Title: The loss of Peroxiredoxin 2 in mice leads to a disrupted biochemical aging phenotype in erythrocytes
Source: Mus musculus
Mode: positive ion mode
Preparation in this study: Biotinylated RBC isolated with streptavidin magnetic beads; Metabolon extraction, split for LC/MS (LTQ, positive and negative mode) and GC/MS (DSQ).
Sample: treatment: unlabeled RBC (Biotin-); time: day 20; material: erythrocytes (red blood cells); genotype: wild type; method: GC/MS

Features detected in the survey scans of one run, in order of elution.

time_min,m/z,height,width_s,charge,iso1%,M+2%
4.22,115.1,1.2e5,2,-,-,-
4.22,57.2,7.9e4,1,-,-,-
4.22,84.3,6.8e4,1,-,-,-
4.22,174.3,6.6e4,1,-,-,-
4.22,58.1,1.3e5,1,-,-,-
4.22,130.9,1.1e5,1,-,-,-
4.22,189.1,9.9e4,3,-,-,-
4.22,173.4,8.9e4,1,-,-,-
4.22,190.7,6.9e4,3,-,-,-
4.22,229.1,6.4e4,1,1,26,-
4.22,59.1,9.6e4,4,-,-,-
4.23,85.0,6.8e4,2,-,-,-
4.24,68.6,1.1e5,3,-,-,-
4.24,56.1,9.5e4,3,-,-,-
4.24,170.1,8.4e4,4,-,-,-
4.24,172.2,8.2e4,1,-,-,-
4.24,116.1,7.6e4,2,-,-,-
4.25,116.9,8.0e4,3,-,-,-
4.27,170.1,7.4e4,5,-,-,-
4.28,194.3,7.1e4,1,-,-,-
4.28,205.4,6.9e4,2,-,-,-
4.29,78.1,7.8e4,2,-,-,-
4.30,57.1,2.3e5,1,-,-,-
4.31,146.0,6.2e4,4,-,-,-
4.32,206.1,1.1e5,3,-,-,-
4.32,295.2,7.7e4,1,-,-,-
4.32,267.2,6.5e4,2,-,-,-
4.33,171.3,7.6e4,1,-,-,-
4.33,68.7,9.5e4,2,-,-,-
4.34,173.3,2.2e5,1,-,-,-
4.34,132.9,9.7e4,3,-,-,-
4.34,128.3,6.8e4,3,-,-,-
4.34,70.0,2.5e5,2,-,-,-
4.35,99.5,1.2e5,2,-,-,-
4.35,95.0,7.4e4,2,-,-,-
4.35,96.0,1.6e5,2,-,-,-
4.36,114.3,1.2e5,1,-,-,-
4.36,94.1,8.2e4,2,-,-,-
4.36,68.0,7.2e4,1,-,-,-
4.36,129.1,2.9e5,2,-,-,-
4.36,188.7,2.9e5,2,-,-,-
4.36,60.1,2.6e5,1,-,-,-
4.36,56.1,2.0e5,3,-,-,-
4.36,86.2,1.7e5,1,-,-,-
4.36,143.2,1.5e5,1,-,-,-
4.36,52.9,1.5e5,2,-,-,-
4.36,113.0,1.5e5,1,-,-,-
4.36,65.0,1.5e5,1,-,-,-
4.36,105.0,1.4e5,1,-,-,-
4.36,203.3,1.3e5,1,-,-,-
4.36,151.2,1.1e5,1,-,-,-
4.36,54.0,1.1e5,2,-,-,-
4.36,103.3,1.1e5,2,-,-,-
4.36,104.2,8.8e4,1,-,-,-
4.36,84.1,7.6e4,2,-,-,-
4.36,141.9,6.7e4,2,-,-,-
4.37,102.9,2.7e5,2,-,-,-
4.37,218.1,1.6e5,1,-,-,-
4.37,187.4,1.1e5,3,-,-,-
4.37,53.2,1.0e5,1,-,-,-
4.37,186.8,8.8e4,1,-,-,-
4.37,51.1,7.8e4,1,-,-,-
4.37,67.5,6.9e4,2,-,-,-
4.37,85.1,7.6e4,2,-,-,-
4.37,142.7,7.1e4,3,-,-,-
4.40,190.2,1.0e5,1,-,-,-
4.40,85.8,6.7e4,2,-,-,-
4.41,120.1,1.1e5,2,-,-,-
4.42,84.1,6.5e4,2,-,-,-
4.43,191.9,2.0e5,2,-,-,-
4.43,70.0,1.1e5,3,-,-,-
4.43,190.7,6.6e4,1,-,-,-
4.43,204.9,8.7e4,2,-,-,-
4.43,145.4,8.4e4,1,-,-,-
4.45,86.2,6.7e4,5,-,-,-
4.46,99.7,8.1e4,3,-,-,-
4.46,68.4,6.6e4,2,-,-,-
4.47,193.1,1.6e5,1,-,-,-
4.47,148.9,9.8e4,2,-,-,-
4.47,206.3,9.4e4,2,-,-,-
4.47,190.1,6.7e4,2,-,-,-
4.47,225.3,1.9e5,1,1,25,28
4.47,148.1,1.9e5,1,-,-,-
4.47,318.1,1.4e5,1,1,31,22
4.47,56.1,1.2e5,3,-,-,-
4.47,58.1,1.2e5,1,-,-,-
4.47,242.2,1.1e5,2,-,-,-
4.47,272.1,1.1e5,1,-,-,-
4.47,209.1,1.1e5,3,-,-,-
4.47,194.1,8.7e4,1,1,23,-
4.47,57.1,6.8e4,1,-,-,-
4.47,146.7,2.9e5,1,-,-,-
4.47,100.1,1.3e5,3,-,-,-
4.47,221.2,1.1e5,2,-,-,-
4.47,151.2,9.7e4,1,-,-,-
4.49,71.5,1.7e5,2,-,-,-
4.49,76.1,1.7e5,2,-,-,-
4.50,118.0,1.0e5,1,-,-,-
4.50,102.1,1.4e5,1,-,-,-
4.50,133.2,9.6e4,3,-,-,-
4.51,132.3,7.8e4,3,-,-,-
4.52,206.0,7.3e4,2,-,-,-
4.53,146.3,8.6e4,3,-,-,-
4.55,206.7,2.1e5,1,-,-,-
4.55,145.7,8.0e4,2,-,-,-
4.56,96.0,8.1e4,2,-,-,-
4.56,187.9,1.5e5,1,-,-,-
4.56,66.0,9.9e4,4,-,-,-
4.57,120.0,1.1e5,2,-,-,-
4.58,102.8,6.2e4,2,-,-,-
4.59,100.1,9.7e4,2,-,-,-
4.59,187.3,6.3e4,2,-,-,-
4.59,96.1,8.2e4,1,-,-,-
4.61,66.3,6.8e4,2,-,-,-
4.61,149.1,1.4e5,2,-,-,-
4.61,217.2,1.4e5,1,-,-,-
4.61,206.4,1.2e5,1,-,-,-
4.62,146.4,1.8e5,3,-,-,-
4.62,190.9,1.3e5,2,-,-,-
4.62,58.1,8.0e4,2,-,-,-
4.62,267.2,7.6e4,2,-,-,-
4.63,170.1,1.2e5,1,1,11,-
4.63,131.2,6.2e4,3,-,-,-
4.64,133.0,1.3e5,2,-,-,-
4.64,190.3,9.5e4,3,-,-,-
4.64,163.2,7.5e4,1,-,-,-
4.65,146.0,7.2e4,2,-,-,-
4.66,130.6,6.8e4,2,-,-,-
4.67,120.0,1.1e5,3,-,-,-
4.69,160.2,7.5e4,2,-,-,-
4.69,206.2,9.0e4,4,-,-,-
4.69,116.9,6.3e4,1,-,-,-
4.70,101.1,2.7e5,1,-,-,-
4.70,146.1,1.7e5,1,-,-,-
4.70,116.0,1.6e5,1,-,-,-
4.70,102.1,1.1e5,1,-,-,-
4.70,61.1,9.7e4,1,-,-,-
4.70,141.1,7.7e4,1,-,-,-
4.70,60.1,7.6e4,1,-,-,-
4.70,141.8,2.3e5,2,-,-,-
4.70,103.1,1.4e5,1,1,13,-
4.70,86.7,9.1e4,2,-,-,-
4.71,209.1,9.4e4,2,-,-,-
4.72,205.7,1.0e5,1,-,-,-
4.72,187.3,6.2e4,2,-,-,-
4.73,149.1,2.2e5,2,-,-,-
4.73,50.5,1.3e5,1,-,-,-
4.73,111.2,7.0e4,1,-,-,-
4.73,133.9,6.4e4,1,-,-,-
4.73,185.2,6.3e4,1,-,-,-
4.73,83.1,2.6e5,1,-,-,-
4.73,129.6,2.5e5,1,-,-,-
4.73,131.0,2.3e5,1,-,-,-
4.73,60.0,1.7e5,1,-,-,-
4.73,97.1,1.5e5,1,-,-,-
4.73,196.1,1.4e5,1,-,-,-
4.73,107.0,1.4e5,1,-,-,-
4.73,135.1,1.3e5,1,-,-,-
4.73,104.0,1.3e5,1,-,-,-
4.73,61.0,1.2e5,2,-,-,-
4.73,144.1,1.1e5,1,-,-,-
4.73,53.0,1.1e5,1,-,-,-
4.73,82.2,1.1e5,2,-,-,-
4.73,68.1,1.0e5,1,-,-,-
4.73,269.2,9.4e4,2,-,-,-
4.73,132.2,8.9e4,2,-,-,-
4.73,90.1,8.1e4,1,-,-,-
4.73,52.0,7.3e4,2,-,-,-
4.73,125.6,7.2e4,1,-,-,-
4.73,253.9,6.9e4,2,-,-,-
4.73,62.1,6.8e4,2,-,-,-
4.73,150.1,6.2e4,1,-,-,-
4.73,250.5,6.2e4,2,-,-,-
4.73,99.1,2.7e5,1,-,-,-
4.73,119.2,2.1e5,1,-,-,-
4.73,169.3,1.5e5,1,-,-,-
4.73,195.4,1.5e5,1,-,-,-
4.73,145.2,1.3e5,2,-,-,-
4.73,98.2,9.2e4,2,-,-,-
4.73,80.7,9.1e4,1,-,-,-
4.73,91.1,8.2e4,1,-,-,-
4.73,241.2,7.7e4,1,-,-,-
4.73,64.2,7.3e4,1,-,-,-
4.73,268.9,7.3e4,1,-,-,-
4.75,146.1,1.7e5,2,-,-,-
4.75,218.2,1.0e5,2,-,-,-
4.75,101.5,9.6e4,2,-,-,-
4.75,102.2,9.2e4,2,-,-,-
4.75,92.6,7.3e4,1,-,-,-
4.75,133.1,3.0e5,1,1,14,-
4.75,100.1,2.5e5,3,-,-,-
4.75,103.0,2.0e5,1,-,-,-
4.75,191.1,1.7e5,2,-,-,-
4.75,94.1,1.3e5,1,-,-,-
4.75,189.2,1.2e5,2,-,-,-
4.76,146.5,1.5e5,2,-,-,-
4.76,66.1,1.5e5,1,-,-,-
4.78,68.2,2.9e5,1,-,-,-
4.78,96.1,1.8e5,2,-,-,-
4.78,169.2,1.1e5,2,-,-,-
4.78,95.3,7.7e4,2,-,-,-
4.78,102.3,6.8e4,2,-,-,-
4.78,143.2,6.8e4,1,-,-,-
4.81,187.7,1.2e5,1,-,-,-
4.83,267.0,9.4e4,2,-,-,-
4.83,100.0,7.4e4,2,-,-,-
4.83,206.2,1.3e5,2,-,-,-
4.83,149.3,7.0e4,2,-,-,-
4.83,281.1,1.6e5,3,-,-,-
4.83,209.1,1.2e5,2,-,-,-
4.83,131.0,7.2e4,3,-,-,-
4.85,190.2,7.2e4,2,-,-,-
4.85,86.0,9.0e4,1,-,-,-
4.86,54.1,2.2e5,1,-,-,-
4.86,89.0,1.7e5,2,-,-,-
4.86,66.0,1.3e5,2,-,-,-
4.86,117.1,7.3e4,1,-,-,-
4.86,61.1,2.6e5,1,-,-,-
4.86,89.2,1.9e5,2,-,-,-
4.86,91.1,1.9e5,1,1,13,-
4.86,80.3,1.8e5,1,-,-,-
4.86,57.1,1.2e5,2,-,-,-
4.86,107.0,1.2e5,1,-,-,-
4.86,79.2,8.8e4,2,-,-,-
4.86,53.1,8.5e4,1,-,-,-
4.86,60.1,7.7e4,1,-,-,-
4.86,84.1,7.4e4,3,-,-,-
4.86,97.4,7.3e4,2,-,-,-
4.86,281.4,6.8e4,1,-,-,-
4.86,78.0,6.5e4,1,-,-,-
4.87,154.0,7.2e4,1,-,-,-
4.87,154.3,1.0e5,1,-,-,-
4.88,203.1,1.8e5,1,-,-,-
4.88,101.1,1.4e5,2,-,-,-
4.88,142.2,1.3e5,2,-,-,-
4.88,189.1,1.1e5,2,-,-,-
4.88,102.8,7.1e4,1,-,-,-
4.88,116.3,6.3e4,2,-,-,-
4.88,204.7,6.3e4,2,-,-,-
4.89,56.2,2.6e5,2,-,-,-
4.89,71.1,2.0e5,2,-,-,-
4.89,141.5,1.2e5,1,-,-,-
4.89,120.0,7.6e4,8,-,-,-
4.89,204.0,6.7e4,1,-,-,-
4.90,71.4,1.1e5,4,-,-,-
4.92,132.9,2.5e5,1,-,-,-
4.92,58.1,1.9e5,1,-,-,-
4.92,66.3,1.4e5,1,-,-,-
4.92,87.1,1.2e5,1,-,-,-
4.92,175.4,7.7e4,2,-,-,-
4.92,80.5,2.3e5,1,-,-,-
4.92,131.1,2.2e5,1,-,-,-
4.92,203.4,1.7e5,1,-,-,-
4.92,57.1,1.3e5,1,-,-,-
4.92,267.0,1.3e5,4,-,-,-
4.92,205.2,1.1e5,1,-,-,-
4.92,86.1,1.1e5,2,-,-,-
4.92,206.3,9.3e4,3,-,-,-
4.92,132.0,8.8e4,1,-,-,-
4.92,177.1,8.0e4,1,-,-,-
4.92,61.1,7.3e4,1,-,-,-
4.92,79.3,7.2e4,1,-,-,-
4.92,85.3,7.0e4,1,-,-,-
4.92,178.2,6.4e4,1,-,-,-
4.93,101.1,3.0e5,2,-,-,-
4.93,145.4,1.9e5,2,-,-,-
4.93,133.2,1.5e5,2,-,-,-
4.93,117.0,8.7e4,2,-,-,-
4.93,100.1,1.7e5,2,-,-,-
4.93,115.1,9.6e4,2,-,-,-
4.94,190.3,6.7e4,1,-,-,-
4.95,96.0,6.4e4,3,-,-,-
4.95,266.4,6.6e4,1,-,-,-
4.96,355.2,6.7e4,1,-,-,-
4.99,218.3,1.0e5,1,-,-,-
5.00,281.3,1.3e5,2,-,-,-
5.00,193.1,9.0e4,2,-,-,-
5.01,131.1,1.6e5,2,-,-,-
5.01,59.1,1.3e5,2,-,-,-
5.01,203.3,1.0e5,2,1,19,-
5.02,144.1,1.8e5,1,-,-,-
5.02,117.1,1.4e5,1,-,-,-
5.02,146.3,1.4e5,3,-,-,-
5.02,56.0,9.2e4,3,-,-,-
5.02,58.1,7.6e4,2,-,-,-
5.02,119.5,7.5e4,2,-,-,-
5.02,84.0,7.4e4,2,-,-,-
5.02,102.0,6.5e4,1,-,-,-
5.02,129.4,8.0e4,2,-,-,-
5.02,71.0,6.4e4,2,-,-,-
5.03,187.5,9.1e4,2,-,-,-
5.03,267.2,1.4e5,2,1,29,28
5.03,355.2,1.2e5,2,-,-,-
5.03,205.8,6.2e4,2,-,-,-
5.04,266.8,1.1e5,2,-,-,-
5.05,96.1,6.3e4,5,-,-,-
5.06,193.0,9.8e4,2,-,-,-
5.06,120.1,9.5e4,3,-,-,-
5.06,66.0,8.9e4,2,-,-,-
5.06,85.2,6.5e4,1,-,-,-
5.06,193.2,1.1e5,4,-,-,-
5.07,209.1,1.1e5,1,-,-,-
5.07,87.2,6.5e4,2,-,-,-
5.08,186.1,1.7e5,1,1,22,-
5.08,56.3,6.9e4,2,-,-,-
5.08,186.2,1.8e5,1,1,21,-
5.08,157.3,1.0e5,1,-,-,-
5.08,115.3,9.3e4,1,-,-,-
5.09,59.1,1.3e5,3,-,-,-
5.09,100.2,8.4e4,3,-,-,-
5.09,57.2,7.4e4,2,-,-,-
5.09,55.1,6.5e4,1,-,-,-
5.10,86.1,2.4e5,2,-,-,-
5.10,87.2,6.7e4,1,-,-,-
5.10,232.2,1.2e5,1,1,24,-
5.10,266.7,8.0e4,2,-,-,-
5.10,96.1,6.5e4,2,-,-,-
5.11,216.0,2.0e5,1,-,-,-
5.11,231.2,1.8e5,1,-,-,-
5.11,187.8,1.6e5,1,-,-,-
5.11,133.0,1.3e5,2,-,-,-
5.11,146.2,1.3e5,2,-,-,-
5.11,58.2,9.8e4,3,-,-,-
5.11,70.1,7.2e4,7,-,-,-
5.12,188.4,1.3e5,3,-,-,-
5.12,205.6,6.6e4,2,-,-,-
5.12,192.2,2.5e5,2,-,-,-
5.13,267.2,1.0e5,1,-,-,-
5.13,190.1,6.7e4,1,-,-,-
5.13,193.2,1.1e5,3,-,-,-
5.13,204.3,9.0e4,1,-,-,-
5.13,206.2,8.6e4,2,-,-,-
5.14,355.2,7.8e4,2,-,-,-
5.15,148.5,6.9e4,2,-,-,-
5.19,146.2,6.4e4,2,-,-,-
5.20,132.6,6.2e4,1,-,-,-
5.21,115.0,1.1e5,1,-,-,-
5.21,84.1,7.1e4,2,-,-,-
5.22,100.0,1.8e5,2,-,-,-
5.22,120.1,9.0e4,2,-,-,-
5.22,192.1,2.8e5,1,-,-,-
5.22,242.1,1.8e5,1,1,22,-
5.23,281.3,1.2e5,1,-,-,-
5.24,146.6,1.9e5,2,-,-,-
5.25,116.9,1.5e5,1,-,-,-
5.25,117.2,2.1e5,1,-,-,-
5.25,191.2,1.6e5,1,-,-,-
5.25,170.0,6.5e4,2,-,-,-
5.26,189.2,9.7e4,2,-,-,-
5.26,66.0,8.0e4,1,-,-,-
5.26,116.5,6.3e4,1,-,-,-
5.28,206.5,2.1e5,1,-,-,-
5.28,151.1,6.2e4,2,-,-,-
5.29,131.1,1.1e5,3,-,-,-
5.31,282.2,1.2e5,1,-,-,-
5.31,193.3,8.6e4,1,-,-,-
5.32,72.2,3.0e5,1,-,-,-
5.32,69.0,2.3e5,2,-,-,-
5.32,84.1,1.0e5,3,-,-,-
5.32,114.0,9.3e4,1,-,-,-
5.32,188.2,2.7e5,1,-,-,-
5.32,149.2,2.5e5,1,1,8,-
5.32,133.1,1.8e5,1,-,-,-
5.32,59.0,1.6e5,1,-,-,-
5.32,216.3,1.4e5,1,1,25,-
5.32,57.2,1.2e5,1,-,-,-
5.32,66.1,1.2e5,1,-,-,-
5.32,119.1,1.1e5,2,-,-,-
5.32,189.1,9.4e4,1,-,-,-
5.32,58.1,8.9e4,3,-,-,-
5.32,116.9,8.4e4,1,-,-,-
5.32,145.1,7.0e4,2,-,-,-
5.32,206.6,2.0e5,3,-,-,-
5.32,104.1,1.6e5,1,-,-,-
5.32,51.2,1.6e5,2,-,-,-
5.32,89.1,1.4e5,2,-,-,-
5.32,79.1,1.2e5,1,-,-,-
5.32,89.6,1.0e5,2,-,-,-
5.32,55.0,9.9e4,1,-,-,-
5.32,103.1,9.7e4,1,-,-,-
5.32,145.5,9.5e4,1,-,-,-
5.32,63.1,9.3e4,1,-,-,-
5.32,70.1,9.1e4,3,-,-,-
5.32,117.2,9.0e4,1,-,-,-
5.32,86.2,6.9e4,3,-,-,-
5.32,64.3,6.5e4,1,-,-,-
5.32,115.0,6.4e4,1,-,-,-
5.33,205.8,8.1e4,1,-,-,-
5.33,56.2,7.5e4,3,-,-,-
5.33,52.0,7.2e4,2,-,-,-
5.33,62.8,6.4e4,1,-,-,-
5.35,71.2,8.2e4,2,-,-,-
5.36,129.9,7.1e4,1,-,-,-
5.37,188.2,2.5e5,1,-,-,-
5.37,189.2,1.3e5,1,-,-,-
5.37,132.6,7.1e4,1,-,-,-
5.38,202.2,1.1e5,1,-,-,-
5.38,187.5,6.7e4,2,-,-,-
5.39,59.0,1.0e5,2,-,-,-
5.39,243.1,6.7e4,1,-,-,-
